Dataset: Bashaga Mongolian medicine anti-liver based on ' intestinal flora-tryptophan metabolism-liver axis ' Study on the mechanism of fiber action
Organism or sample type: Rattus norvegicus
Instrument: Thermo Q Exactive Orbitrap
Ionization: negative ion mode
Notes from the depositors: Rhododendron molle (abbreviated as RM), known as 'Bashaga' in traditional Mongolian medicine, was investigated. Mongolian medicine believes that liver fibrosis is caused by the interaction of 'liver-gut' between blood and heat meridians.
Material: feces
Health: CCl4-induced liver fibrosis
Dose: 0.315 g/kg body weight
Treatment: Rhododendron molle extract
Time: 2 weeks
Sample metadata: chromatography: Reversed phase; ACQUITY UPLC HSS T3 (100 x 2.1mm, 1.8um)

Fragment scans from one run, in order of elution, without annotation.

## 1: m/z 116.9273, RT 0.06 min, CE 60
99.924,100.0;
100.924,10.1;
116.927,14.3

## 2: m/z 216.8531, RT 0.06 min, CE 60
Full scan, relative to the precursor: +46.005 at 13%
61.987,89.6;
78.059,3.7;
99.924,95.5;
100.925,5.9;
116.927,17.9;
123.893,3.9;
124.890,100.0;
125.890,3.3;
172.884,4.2;
186.879,4.0

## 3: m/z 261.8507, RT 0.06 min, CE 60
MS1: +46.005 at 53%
61.987,7.2;
64.918,7.9;
87.923,10.4;
91.079,9.1;
99.924,100.0;
150.010,8.1

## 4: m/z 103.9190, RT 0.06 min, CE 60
52.766,3.9;
56.560,3.6;
64.584,4.1;
73.689,3.8;
82.131,4.4;
87.924,60.7;
90.395,4.3;
103.919,100.0

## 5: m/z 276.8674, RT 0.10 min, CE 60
57.704,76.1;
67.674,78.4;
74.148,71.1;
77.641,74.2;
92.343,100.0;
119.813,76.9

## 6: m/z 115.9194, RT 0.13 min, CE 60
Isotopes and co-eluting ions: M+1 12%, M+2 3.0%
99.924,100.0

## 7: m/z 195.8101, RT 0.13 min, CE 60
61.987,19.3;
103.919,100.0

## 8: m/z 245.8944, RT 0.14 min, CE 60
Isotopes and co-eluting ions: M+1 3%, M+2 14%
61.987,100.0;
92.341,3.9

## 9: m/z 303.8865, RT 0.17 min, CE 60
77.106,79.9;
85.108,80.1;
85.984,82.6;
90.005,81.4;
98.929,82.9;
150.939,79.6;
266.094,100.0;
302.347,84.7

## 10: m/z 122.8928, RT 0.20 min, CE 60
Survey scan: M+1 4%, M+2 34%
87.185,20.1;
87.924,100.0;
92.343,45.0

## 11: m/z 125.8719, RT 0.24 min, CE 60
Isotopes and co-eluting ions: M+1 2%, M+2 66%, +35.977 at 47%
60.063,80.6;
76.902,99.5;
83.902,81.1;
118.026,100.0

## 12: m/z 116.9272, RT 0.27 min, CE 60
99.924,100.0;
100.924,10.1;
116.927,15.6

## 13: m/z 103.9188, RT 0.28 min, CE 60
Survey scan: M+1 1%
54.609,2.9;
57.362,2.9;
63.127,3.1;
71.288,2.9;
78.879,3.4;
83.415,3.4;
87.924,56.8;
92.344,4.7;
103.919,100.0

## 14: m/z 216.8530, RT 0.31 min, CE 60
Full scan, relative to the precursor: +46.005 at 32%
61.987,100.0;
98.967,3.4;
99.924,51.4;
105.933,3.0;
116.927,6.0;
124.890,83.1

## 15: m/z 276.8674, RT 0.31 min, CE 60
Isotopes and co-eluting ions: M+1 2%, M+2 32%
54.366,70.8;
55.442,58.3;
78.760,72.9;
92.342,100.0;
116.416,69.3;
139.644,75.7;
152.661,63.4;
210.644,80.1

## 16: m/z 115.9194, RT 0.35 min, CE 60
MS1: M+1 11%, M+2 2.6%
99.924,100.0

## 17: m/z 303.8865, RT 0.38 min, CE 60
51.297,91.1;
52.579,83.5;
96.155,92.0;
98.731,97.0;
102.691,88.7;
159.236,100.0

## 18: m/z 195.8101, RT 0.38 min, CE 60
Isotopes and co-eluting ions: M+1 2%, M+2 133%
61.987,18.9;
103.919,100.0

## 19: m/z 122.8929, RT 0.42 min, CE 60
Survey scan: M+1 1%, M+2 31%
62.437,12.6;
81.600,16.6;
87.924,100.0;
89.307,14.1;
90.429,14.7;
105.934,17.5

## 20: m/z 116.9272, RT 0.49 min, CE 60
99.924,100.0;
100.924,10.5;
116.927,15.0

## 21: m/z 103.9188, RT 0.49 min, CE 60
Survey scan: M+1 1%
56.290,3.2;
60.417,3.4;
61.466,3.2;
68.790,3.2;
73.928,3.6;
82.788,4.0;
87.924,86.1;
92.340,5.1;
92.345,5.6;
93.729,3.5;
103.919,100.0

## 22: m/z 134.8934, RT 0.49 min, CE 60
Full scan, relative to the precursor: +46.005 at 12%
51.045,88.5;
58.098,79.7;
58.447,87.9;
65.719,80.5;
75.767,98.7;
93.643,87.8;
96.663,100.0;
106.086,86.6

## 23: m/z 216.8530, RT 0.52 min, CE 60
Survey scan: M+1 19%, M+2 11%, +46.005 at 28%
61.987,100.0;
99.924,96.5;
116.927,18.1;
124.890,75.7;
128.876,5.0;
181.945,4.5

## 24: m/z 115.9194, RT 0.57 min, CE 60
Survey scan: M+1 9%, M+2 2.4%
99.924,100.0

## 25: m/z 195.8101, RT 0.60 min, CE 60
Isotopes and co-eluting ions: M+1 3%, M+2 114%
61.987,19.5;
103.919,100.0

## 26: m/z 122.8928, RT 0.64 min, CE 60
54.607,34.5;
61.470,34.5;
75.262,32.9;
76.804,45.3;
87.924,97.1;
92.342,100.0

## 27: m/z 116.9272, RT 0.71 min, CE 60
99.924,100.0;
100.924,8.9;
116.927,15.5

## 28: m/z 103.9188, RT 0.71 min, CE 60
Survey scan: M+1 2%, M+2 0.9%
53.614,3.8;
58.489,5.0;
60.386,4.0;
62.140,5.2;
77.456,3.9;
87.924,74.7;
103.919,100.0

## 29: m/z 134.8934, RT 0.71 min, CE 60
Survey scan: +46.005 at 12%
52.171,85.6;
57.016,94.8;
57.284,86.7;
66.443,90.6;
67.462,94.0;
75.903,98.1;
88.182,100.0;
103.333,98.3;
110.727,94.4;
121.462,91.8

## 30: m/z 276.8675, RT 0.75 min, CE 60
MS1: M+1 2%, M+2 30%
92.858,96.0;
231.189,95.1;
267.916,99.1;
268.049,100.0

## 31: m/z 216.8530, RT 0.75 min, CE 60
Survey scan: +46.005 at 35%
61.987,65.0;
99.924,20.9;
100.924,3.2;
124.890,100.0

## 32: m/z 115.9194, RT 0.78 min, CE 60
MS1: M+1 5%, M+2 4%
99.924,100.0

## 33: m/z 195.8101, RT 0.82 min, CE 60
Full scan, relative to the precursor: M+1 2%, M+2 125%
61.987,18.1;
103.919,100.0

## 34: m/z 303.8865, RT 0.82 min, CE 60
128.103,97.6;
149.180,86.8;
162.075,90.7;
206.775,92.2;
221.218,100.0

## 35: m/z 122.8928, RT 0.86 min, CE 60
52.590,44.4;
54.637,52.1;
56.200,58.8;
62.560,61.4;
87.924,100.0;
119.536,56.2

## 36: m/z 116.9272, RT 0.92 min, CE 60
99.924,100.0;
100.924,8.9;
116.927,15.2

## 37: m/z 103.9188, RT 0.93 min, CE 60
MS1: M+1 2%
87.924,70.3;
92.344,5.7;
103.919,100.0

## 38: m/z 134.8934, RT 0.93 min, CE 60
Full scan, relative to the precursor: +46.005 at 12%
56.996,69.4;
57.378,72.2;
59.301,80.2;
103.780,100.0

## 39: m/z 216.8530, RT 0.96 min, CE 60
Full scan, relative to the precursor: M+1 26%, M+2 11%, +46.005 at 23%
61.987,69.1;
99.924,22.0;
124.890,100.0

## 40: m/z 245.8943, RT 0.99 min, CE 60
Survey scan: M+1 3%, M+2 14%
61.987,100.0

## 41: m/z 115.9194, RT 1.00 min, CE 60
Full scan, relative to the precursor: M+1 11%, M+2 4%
99.924,100.0

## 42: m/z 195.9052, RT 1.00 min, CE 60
61.987,20.5;
103.919,100.0

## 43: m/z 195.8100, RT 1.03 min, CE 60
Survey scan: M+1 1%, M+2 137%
61.987,20.7;
103.919,100.0

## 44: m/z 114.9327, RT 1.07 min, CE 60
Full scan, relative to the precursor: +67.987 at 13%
51.015,10.0;
97.930,100.0;
99.924,97.1;
114.932,15.9

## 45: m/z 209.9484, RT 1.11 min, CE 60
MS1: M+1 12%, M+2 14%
61.987,100.0

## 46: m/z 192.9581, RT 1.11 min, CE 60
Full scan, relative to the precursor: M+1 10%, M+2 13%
61.987,100.0;
101.923,17.6

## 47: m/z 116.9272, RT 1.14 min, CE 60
99.924,100.0;
100.924,9.8;
116.927,13.7

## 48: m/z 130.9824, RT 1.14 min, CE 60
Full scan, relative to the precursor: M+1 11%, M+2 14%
55.037,3.3;
58.997,3.9;
61.987,64.3;
74.992,100.0;
75.993,7.2;
102.987,17.9

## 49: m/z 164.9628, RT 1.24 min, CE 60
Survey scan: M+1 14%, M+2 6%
61.987,100.0;
96.959,17.6;
136.939,37.9;
151.926,4.1

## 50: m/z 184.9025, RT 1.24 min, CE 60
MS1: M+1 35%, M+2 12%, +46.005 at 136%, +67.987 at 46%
53.189,10.5;
61.987,17.8;
92.343,13.1;
98.815,11.3;
99.924,100.0;
116.927,27.3;
136.762,12.3

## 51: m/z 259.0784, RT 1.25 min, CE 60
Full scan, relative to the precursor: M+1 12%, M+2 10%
57.071,40.1;
58.957,38.6;
61.987,66.2;
72.007,48.7;
74.992,97.7;
83.993,79.2;
129.998,100.0;
203.892,48.0

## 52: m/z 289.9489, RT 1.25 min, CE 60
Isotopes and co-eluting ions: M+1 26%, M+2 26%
61.987,100.0

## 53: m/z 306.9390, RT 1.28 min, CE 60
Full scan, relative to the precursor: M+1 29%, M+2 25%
61.987,100.0;
102.987,10.0;
104.985,5.2;
111.038,5.4

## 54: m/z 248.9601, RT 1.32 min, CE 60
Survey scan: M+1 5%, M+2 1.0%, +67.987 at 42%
52.340,40.7;
65.847,47.4;
92.342,100.0;
92.919,54.5;
94.168,46.8;
110.498,42.5;
122.659,42.8;
233.961,44.1

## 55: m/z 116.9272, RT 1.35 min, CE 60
99.924,100.0;
100.924,9.4;
116.927,17.0

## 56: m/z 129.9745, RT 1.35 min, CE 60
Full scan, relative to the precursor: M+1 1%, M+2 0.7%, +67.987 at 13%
61.987,100.0;
74.992,5.4

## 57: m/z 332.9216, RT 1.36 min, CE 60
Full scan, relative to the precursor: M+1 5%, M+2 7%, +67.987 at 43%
61.987,100.0;
174.057,21.8;
238.058,23.4;
268.166,19.8;
308.989,24.0

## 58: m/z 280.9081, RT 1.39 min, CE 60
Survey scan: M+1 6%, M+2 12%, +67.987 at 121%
51.177,12.0;
61.987,100.0;
99.920,19.7;
131.635,13.9

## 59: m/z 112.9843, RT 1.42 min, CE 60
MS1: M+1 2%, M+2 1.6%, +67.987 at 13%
53.973,99.5;
58.986,96.9;
70.007,95.9;
108.132,100.0

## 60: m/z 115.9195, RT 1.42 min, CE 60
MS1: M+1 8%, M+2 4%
99.924,100.0

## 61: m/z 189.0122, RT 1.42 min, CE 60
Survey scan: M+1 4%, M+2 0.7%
61.987,100.0;
86.023,3.4;
87.924,7.2;
103.918,6.1

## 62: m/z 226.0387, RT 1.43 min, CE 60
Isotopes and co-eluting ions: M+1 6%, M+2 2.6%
79.956,8.5;
80.964,100.0

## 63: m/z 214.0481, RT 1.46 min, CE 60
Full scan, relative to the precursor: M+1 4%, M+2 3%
61.987,4.8;
78.957,100.0;
122.893,3.3;
144.008,10.6

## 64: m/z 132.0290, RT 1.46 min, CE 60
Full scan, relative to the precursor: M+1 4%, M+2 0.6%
53.825,20.7;
59.814,20.1;
71.012,52.2;
78.862,29.6;
83.255,22.9;
85.102,21.7;
86.313,22.9;
88.039,100.0;
92.345,27.8

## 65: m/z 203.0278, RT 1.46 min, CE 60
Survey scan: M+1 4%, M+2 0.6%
61.987,100.0;
83.704,4.9;
92.345,5.2

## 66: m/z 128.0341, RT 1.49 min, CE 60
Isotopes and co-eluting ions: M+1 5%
53.718,71.1;
57.366,71.1;
58.786,73.9;
62.616,67.6;
66.474,78.2;
70.407,83.8;
72.509,70.9;
75.333,75.6;
91.388,75.0;
95.386,100.0;
96.641,78.0

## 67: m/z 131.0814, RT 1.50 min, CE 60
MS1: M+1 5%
50.060,44.2;
71.012,70.9;
88.039,100.0;
121.064,49.5

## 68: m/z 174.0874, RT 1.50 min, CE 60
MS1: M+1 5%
83.060,9.6;
118.964,9.0;
131.081,100.0;
154.946,11.2

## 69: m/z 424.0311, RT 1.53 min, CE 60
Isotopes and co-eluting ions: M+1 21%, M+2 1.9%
212.074,83.3;
312.205,81.7;
319.745,85.5;
409.687,100.0

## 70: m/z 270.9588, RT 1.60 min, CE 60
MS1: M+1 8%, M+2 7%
61.987,6.6;
79.956,100.0;
80.963,39.0;
96.959,8.6;
115.968,6.4

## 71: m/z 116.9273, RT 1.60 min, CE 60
99.924,100.0;
100.925,10.2;
116.927,16.7

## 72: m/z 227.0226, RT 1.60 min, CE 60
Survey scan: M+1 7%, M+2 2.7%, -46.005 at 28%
79.956,53.9;
80.964,100.0;
106.010,3.9;
120.986,3.8;
161.832,3.5;
186.809,3.8

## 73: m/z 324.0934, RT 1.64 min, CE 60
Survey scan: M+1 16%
61.987,84.1;
79.956,100.0;
80.964,95.6;
84.983,69.7;
114.854,74.5;
169.175,93.9

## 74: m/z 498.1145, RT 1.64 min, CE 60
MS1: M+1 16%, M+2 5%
56.916,11.2;
60.011,13.0;
65.013,58.6;
68.024,16.9;
78.958,15.5;
80.964,100.0;
124.061,15.4;
133.050,25.1;
134.046,77.6;
148.061,15.4;
452.927,17.7
